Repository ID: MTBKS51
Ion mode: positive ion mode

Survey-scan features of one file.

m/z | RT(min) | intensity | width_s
600.510 | 16.90 | 1.4e2 | 8
482.426 | 16.90 | 1.7e2 | 7
538.520 | 16.91 | 1.5e2 | 5
529.434 | 16.91 | 1.5e2 | 4
658.528 | 16.93 | 2.0e2 | 24
536.169 | 16.96 | 1.4e3 | 6
769.495 | 16.98 | 2.2e2 | 4
764.538 | 16.99 | 3.6e2 | 3
576.549 | 17.01 | 1.4e2 | 5
604.572 | 17.04 | 1.5e2 | 4
564.549 | 17.04 | 1.5e2 | 9
487.387 | 17.04 | 1.4e2 | 23
228.196 | 17.05 | 4.4e2 | 5
590.561 | 17.05 | 1.6e2 | 15
407.336 | 17.05 | 1.6e2 | 7
675.682 | 17.06 | 5.5e3 | 4
339.336 | 17.06 | 2.2e3 | 3
338.879 | 17.06 | 1.5e3 | 3
321.317 | 17.06 | 4.8e2 | 5
406.332 | 17.06 | 3.2e2 | 4
614.511 | 17.06 | 2.0e2 | 3
578.562 | 17.06 | 1.8e2 | 24
384.353 | 17.06 | 1.7e2 | 4
445.332 | 17.06 | 1.4e2 | 8
608.615 | 17.06 | 1.4e2 | 7
338.781 | 17.07 | 1.6e3 | 3
338.622 | 17.07 | 7.7e2 | 3
340.364 | 17.07 | 3.3e2 | 3
524.502 | 17.07 | 1.9e2 | 8
678.688 | 17.07 | 1.9e2 | 5
580.582 | 17.07 | 1.7e2 | 55
634.623 | 17.07 | 1.5e2 | 29
572.463 | 17.07 | 2.1e2 | 15
594.595 | 17.07 | 1.8e2 | 37
556.457 | 17.07 | 1.7e2 | 18
566.562 | 17.07 | 1.7e2 | 29
649.659 | 17.07 | 1.5e2 | 5
571.477 | 17.07 | 1.4e2 | 4
650.662 | 17.07 | 1.4e2 | 7
312.328 | 17.08 | 3.4e2 | 4
564.543 | 17.08 | 1.8e2 | 4
563.485 | 17.08 | 1.7e2 | 3
622.618 | 17.08 | 1.6e2 | 5
601.497 | 17.08 | 1.5e2 | 8
454.400 | 17.09 | 2.8e2 | 5
614.500 | 17.09 | 2.1e2 | 9
618.592 | 17.09 | 1.7e2 | 26
604.578 | 17.09 | 1.6e2 | 31
552.551 | 17.09 | 1.6e2 | 8
656.562 | 17.09 | 1.6e2 | 18
484.391 | 17.10 | 2.8e2 | 27
570.472 | 17.10 | 2.2e2 | 49
562.527 | 17.10 | 1.7e2 | 6
576.540 | 17.10 | 1.6e2 | 14
485.391 | 17.10 | 1.5e2 | 15
526.437 | 17.12 | 2.0e2 | 26
391.291 | 17.12 | 1.8e2 | 6
573.470 | 17.12 | 1.5e2 | 8
424.373 | 17.12 | 1.4e2 | 4
628.543 | 17.12 | 1.4e2 | 16
528.421 | 17.13 | 2.6e2 | 40
564.549 | 17.13 | 1.7e2 | 3
571.466 | 17.13 | 1.6e2 | 6
586.492 | 17.13 | 1.6e2 | 9
574.526 | 17.13 | 1.5e2 | 8
550.526 | 17.14 | 1.8e2 | 20
357.265 | 17.14 | 1.6e2 | 10
534.492 | 17.14 | 1.5e2 | 8
542.437 | 17.14 | 1.4e2 | 9
454.385 | 17.15 | 2.1e2 | 12
590.560 | 17.15 | 1.6e2 | 43
542.444 | 17.15 | 1.5e2 | 15
440.364 | 17.16 | 2.5e2 | 104
468.403 | 17.16 | 1.8e2 | 12
606.594 | 17.16 | 1.8e2 | 13
441.360 | 17.16 | 1.6e2 | 12
507.461 | 17.16 | 1.5e2 | 22
580.579 | 17.17 | 1.9e2 | 17
396.340 | 17.17 | 1.6e2 | 84
445.325 | 17.17 | 1.6e2 | 20
508.471 | 17.17 | 1.5e2 | 5
522.496 | 17.18 | 1.5e2 | 38
620.609 | 17.18 | 1.7e2 | 56
571.474 | 17.18 | 1.4e2 | 5
614.507 | 17.19 | 2.2e2 | 6
592.579 | 17.19 | 2.0e2 | 30
658.524 | 17.19 | 1.6e2 | 23
529.431 | 17.19 | 1.6e2 | 18
512.420 | 17.19 | 1.5e2 | 29
632.608 | 17.19 | 1.5e2 | 14
538.521 | 17.20 | 1.8e2 | 6
618.587 | 17.20 | 1.7e2 | 18
438.390 | 17.20 | 1.5e2 | 9
496.459 | 17.20 | 1.5e2 | 6
606.586 | 17.21 | 1.9e2 | 6
632.614 | 17.21 | 1.4e2 | 4
552.542 | 17.22 | 1.8e2 | 8
438.385 | 17.22 | 1.4e2 | 29
494.456 | 17.22 | 1.4e2 | 22
419.324 | 17.23 | 1.9e2 | 16
582.594 | 17.23 | 1.5e2 | 17
548.511 | 17.23 | 1.5e2 | 38
656.565 | 17.24 | 1.4e2 | 18
424.368 | 17.24 | 1.4e2 | 14
578.565 | 17.28 | 1.6e2 | 8
606.596 | 17.30 | 1.7e2 | 13
562.524 | 17.31 | 1.5e2 | 5
763.527 | 17.33 | 5.7e2 | 6
764.546 | 17.33 | 5.3e2 | 6
663.462 | 17.33 | 3.4e2 | 4
750.535 | 17.33 | 2.7e2 | 7
526.438 | 17.33 | 1.7e2 | 30
663.468 | 17.34 | 3.0e2 | 7
694.506 | 17.34 | 2.8e2 | 7
708.522 | 17.34 | 2.8e2 | 6
508.476 | 17.34 | 1.4e2 | 19
608.608 | 17.34 | 1.8e2 | 26
528.421 | 17.36 | 2.5e2 | 18
524.501 | 17.36 | 1.6e2 | 4
550.533 | 17.36 | 1.6e2 | 4
576.545 | 17.36 | 1.5e2 | 6
556.461 | 17.36 | 1.4e2 | 4
572.464 | 17.37 | 1.8e2 | 4
628.542 | 17.37 | 1.4e2 | 5
538.528 | 17.38 | 1.4e2 | 8
102.129 | 17.39 | 1.9e2 | 95
576.538 | 17.41 | 1.7e2 | 9
529.435 | 17.42 | 1.7e2 | 14
618.591 | 17.42 | 1.6e2 | 11
632.603 | 17.42 | 1.5e2 | 3
562.531 | 17.42 | 1.4e2 | 8
586.491 | 17.42 | 1.4e2 | 11
860.680 | 17.43 | 1.5e2 | 5
552.540 | 17.44 | 1.5e2 | 4
536.513 | 17.44 | 1.4e2 | 14
538.522 | 17.45 | 1.6e2 | 9
550.531 | 17.45 | 1.5e2 | 24
816.651 | 17.45 | 1.9e2 | 5
592.577 | 17.45 | 1.8e2 | 30
606.591 | 17.45 | 1.7e2 | 18
702.551 | 17.45 | 1.6e2 | 50
485.390 | 17.46 | 1.6e2 | 38
578.562 | 17.47 | 1.8e2 | 19
604.568 | 17.47 | 1.5e2 | 8
468.406 | 17.48 | 1.6e2 | 4
622.621 | 17.48 | 1.6e2 | 5
396.337 | 17.48 | 1.5e2 | 28
576.548 | 17.48 | 1.5e2 | 9
728.601 | 17.49 | 3.0e2 | 6
698.228 | 17.49 | 2.5e2 | 9
684.212 | 17.50 | 7.6e2 | 9
484.390 | 17.50 | 2.7e2 | 20
564.546 | 17.51 | 1.7e2 | 16
572.450 | 17.51 | 1.6e2 | 7
685.579 | 17.51 | 1.5e2 | 7
615.510 | 17.51 | 1.5e2 | 53
524.507 | 17.53 | 1.5e2 | 10
640.547 | 17.54 | 2.9e2 | 6
622.626 | 17.55 | 1.4e2 | 9
596.520 | 17.56 | 2.4e2 | 5
634.620 | 17.56 | 1.6e2 | 16
594.597 | 17.56 | 1.5e2 | 4
632.601 | 17.56 | 1.4e2 | 7
529.429 | 17.56 | 1.7e2 | 11
1000.305 | 17.56 | 1.5e2 | 7
556.454 | 17.56 | 1.4e2 | 12
552.516 | 17.57 | 2.7e2 | 4
566.538 | 17.57 | 2.1e2 | 2
522.492 | 17.57 | 1.6e2 | 17
557.460 | 17.57 | 1.5e2 | 18
998.300 | 17.57 | 1.5e2 | 7
601.495 | 17.57 | 1.4e2 | 9
999.304 | 17.58 | 1.5e2 | 7
600.506 | 17.58 | 1.4e2 | 13
508.471 | 17.59 | 1.8e2 | 7
594.588 | 17.60 | 1.6e2 | 5
608.608 | 17.60 | 1.6e2 | 13
469.389 | 17.60 | 1.5e2 | 5
144.981 | 17.61 | 6.1e2 | 13
146.982 | 17.61 | 3.9e2 | 16
513.423 | 17.61 | 1.7e2 | 22
580.576 | 17.61 | 1.7e2 | 21
445.324 | 17.62 | 2.1e2 | 13
592.572 | 17.62 | 1.5e2 | 3
487.384 | 17.62 | 1.4e2 | 28
401.291 | 17.63 | 2.3e2 | 54
357.263 | 17.63 | 2.1e2 | 31
578.555 | 17.63 | 1.6e2 | 7
273.169 | 17.64 | 1.5e2 | 38
776.240 | 17.67 | 1.9e2 | 4
790.257 | 17.67 | 1.6e2 | 3
496.447 | 17.67 | 1.5e2 | 4
602.546 | 17.67 | 1.5e2 | 4
489.381 | 17.68 | 1.9e2 | 4
573.472 | 17.68 | 1.4e2 | 8
632.606 | 17.68 | 1.4e2 | 11
482.427 | 17.69 | 1.7e2 | 9
498.406 | 17.70 | 1.8e2 | 107
578.563 | 17.70 | 1.6e2 | 9
556.460 | 17.70 | 1.5e2 | 16
528.424 | 17.71 | 2.1e2 | 5
503.429 | 17.71 | 1.4e2 | 5
410.354 | 17.72 | 2.1e2 | 56
529.434 | 17.72 | 1.7e2 | 11
566.554 | 17.72 | 1.7e2 | 5
562.532 | 17.72 | 1.6e2 | 13
538.526 | 17.72 | 1.6e2 | 7
542.443 | 17.72 | 1.6e2 | 34
517.434 | 17.72 | 1.5e2 | 9
634.625 | 17.72 | 1.5e2 | 5
508.470 | 17.72 | 1.4e2 | 6
604.577 | 17.73 | 1.5e2 | 21
566.565 | 17.73 | 1.5e2 | 10
618.589 | 17.73 | 1.5e2 | 7
614.516 | 17.75 | 2.0e2 | 4
468.404 | 17.75 | 1.6e2 | 9
496.454 | 17.75 | 1.5e2 | 5
538.532 | 17.75 | 1.4e2 | 4
574.523 | 17.75 | 1.3e2 | 6
454.384 | 17.76 | 2.1e2 | 24
519.460 | 17.76 | 1.5e2 | 6
493.444 | 17.76 | 1.5e2 | 14
699.514 | 17.76 | 1.5e2 | 4
522.491 | 17.76 | 1.4e2 | 4
700.555 | 17.76 | 1.4e2 | 5
473.371 | 17.76 | 1.4e2 | 14
505.441 | 17.77 | 1.5e2 | 7
622.622 | 17.77 | 1.4e2 | 7
528.419 | 17.78 | 2.1e2 | 5
606.600 | 17.78 | 1.4e2 | 3
524.512 | 17.78 | 1.4e2 | 9
366.323 | 17.79 | 1.6e2 | 43
486.827 | 17.80 | 8.1e2 | 3
527.854 | 17.80 | 5.3e2 | 3
484.831 | 17.80 | 1.7e2 | 4
490.818 | 17.81 | 1.8e3 | 2
336.876 | 17.81 | 8.3e2 | 2
338.874 | 17.81 | 8.1e2 | 2
293.851 | 17.81 | 7.8e2 | 3
449.794 | 17.81 | 7.6e2 | 2
467.807 | 17.81 | 7.1e2 | 2
334.879 | 17.81 | 6.2e2 | 3
139.926 | 17.81 | 6.2e2 | 4
453.793 | 17.81 | 4.7e2 | 2
340.877 | 17.81 | 4.6e2 | 2
494.818 | 17.81 | 4.5e2 | 2
492.824 | 17.81 | 2.8e2 | 2
330.885 | 17.81 | 1.8e2 | 4
445.800 | 17.81 | 1.7e2 | 5
111.018 | 17.82 | 7.8e2 | 3
102.509 | 17.82 | 7.0e2 | 2
190.981 | 17.82 | 6.8e2 | 2
310.883 | 17.82 | 4.6e2 | 2
103.509 | 17.82 | 4.3e2 | 2
192.981 | 17.82 | 4.2e2 | 2
123.958 | 17.82 | 4.1e2 | 2
112.018 | 17.82 | 4.1e2 | 2
287.859 | 17.82 | 4.0e2 | 2
289.856 | 17.82 | 4.0e2 | 4
152.956 | 17.82 | 3.6e2 | 2
104.509 | 17.82 | 3.1e2 | 2
139.991 | 17.82 | 3.0e2 | 2
171.987 | 17.82 | 2.9e2 | 2
141.000 | 17.82 | 1.9e2 | 2
141.923 | 17.83 | 6.9e2 | 3
180.954 | 17.83 | 6.5e2 | 3
153.953 | 17.83 | 5.2e2 | 3
145.928 | 17.83 | 1.8e2 | 3
144.984 | 17.83 | 3.9e2 | 3
131.933 | 17.83 | 3.6e2 | 4
223.990 | 17.83 | 2.5e2 | 3
103.959 | 17.83 | 1.4e2 | 3
172.957 | 17.84 | 7.8e2 | 3
133.932 | 17.84 | 2.0e2 | 3
284.838 | 17.84 | 1.6e2 | 2
110.019 | 17.86 | 4.4e2 | 15
299.895 | 17.89 | 1.9e2 | 10
303.887 | 17.89 | 1.5e2 | 5
149.956 | 17.89 | 3.7e2 | 11
151.954 | 17.89 | 2.2e2 | 9
303.885 | 17.89 | 1.5e2 | 11
154.991 | 17.90 | 4.9e2 | 16
128.954 | 17.90 | 2.7e2 | 17
182.984 | 17.91 | 6.1e2 | 14
295.885 | 17.91 | 2.3e2 | 10
297.885 | 17.91 | 1.6e2 | 11
158.962 | 17.92 | 6.8e2 | 20
111.979 | 17.94 | 2.3e2 | 12
113.960 | 17.97 | 8.4e2 | 29
258.887 | 17.98 | 3.7e2 | 18
139.968 | 17.98 | 1.5e2 | 19
141.955 | 17.99 | 9.4e2 | 36
130.968 | 17.99 | 3.7e2 | 20
287.890 | 18.00 | 4.2e2 | 13
142.965 | 18.00 | 1.4e2 | 22
246.867 | 18.00 | 2.6e2 | 8
159.971 | 18.01 | 1.6e2 | 21
363.795 | 18.03 | 1.4e2 | 10
246.865 | 18.05 | 2.8e2 | 9
111.974 | 18.05 | 1.8e2 | 8
